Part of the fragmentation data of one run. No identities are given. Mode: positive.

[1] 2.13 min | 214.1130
72.0433 28
72.0486 10
76.0449 8
83.0859 71
85.0251 27
85.0298 52
86.0588 10
98.0616 8
107.0868 7
114.0558 88
132.0694 100
136.1124 8
155.0636 10
196.1381 8

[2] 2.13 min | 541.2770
84.0858 8
116.0732 11
129.1029 46
173.1101 7
213.1217 100
213.1372 17
214.1291 7
258.9979 12
326.1944 12
415.1086 22
443.5365 7
456.1668 7
479.0385 7
495.0105 13

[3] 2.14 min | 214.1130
72.0442 24
72.0477 11
83.0868 59
85.0287 47
86.0655 16
98.1044 17
107.0529 11
110.1038 13
114.0556 100
131.9356 18
132.0636 69
132.0733 9
134.1013 7
156.0919 9

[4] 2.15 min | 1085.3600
115.0370 51
245.0762 54
681.1034 49
748.1416 97
749.2589 62
780.8981 70
815.2679 49
910.1195 51
1017.8663 100
1037.4855 68
1059.5856 57

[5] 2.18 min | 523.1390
199.0801 36
213.1232 36
214.0681 36
244.1510 42
246.1585 38
250.0824 62
287.0658 47
301.0982 36
311.0884 100
345.1529 36
366.0993 38
388.0476 38
401.1060 36
505.1315 84

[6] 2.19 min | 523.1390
156.0792 65
161.9823 39
229.1209 47
266.1161 41
347.1146 39
355.1518 59
362.1526 61
371.1157 100
371.1598 47
403.1305 39
403.9826 71
447.1278 39
478.1688 39
506.1685 47

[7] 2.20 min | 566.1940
96.0474 29
126.0593 18
128.0711 73
128.0813 24
144.0643 41
146.0796 21
162.0731 46
170.0813 100
188.0941 80
188.1015 27
269.1155 29
361.1332 62
379.1409 24
548.2036 17

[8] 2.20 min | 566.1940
126.0544 15
128.0742 49
144.0661 46
146.0808 21
162.0785 37
170.0808 100
171.0826 14
188.0923 78
206.1137 23
269.1112 25
269.1266 15
344.1158 13
379.1445 22
549.2135 13

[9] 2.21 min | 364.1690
140.0686 7
177.0270 6
196.1365 29
197.0109 6
208.0631 5
214.1435 100
214.1549 67
215.1562 17
216.1182 6
232.1591 15
233.1682 10
247.9844 6
320.1578 7
346.1910 11

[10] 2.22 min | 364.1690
114.0521 8
132.0649 14
138.0673 3
152.0733 7
178.1288 8
178.1340 3
214.1452 100
215.1417 5
215.1533 14
216.1664 5
221.1076 3
232.1578 22
233.1588 11
346.1884 18

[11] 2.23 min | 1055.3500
186.0777 100
257.1360 72
465.1471 88
581.1782 76
611.1803 100
674.0673 72
800.1812 72
827.9711 72
892.1491 84
991.0239 80
1007.1807 96
1010.1530 88
1036.1609 76
1037.4768 72

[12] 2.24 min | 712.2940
179.0665 14
244.1516 76
244.1610 39
259.9959 14
362.0460 16
397.0905 18
406.2119 100
407.2139 13
474.1293 15
484.1221 13
518.1674 14
558.6946 24
562.3136 25
625.1652 13

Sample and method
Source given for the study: cover crops
Study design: Root exudates of about 19 cover crop species were profiled by untapped LC-MS/MS in data-dependent acquisition mode. Each species has about three replicates, alongside pooled QC and blank samples. The design supports comparing exudate profiles between species.
Preparation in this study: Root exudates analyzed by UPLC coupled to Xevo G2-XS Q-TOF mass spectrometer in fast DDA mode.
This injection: material: root exudate
Dataset: CoverCrop RootExudates LCMS/MS DDA
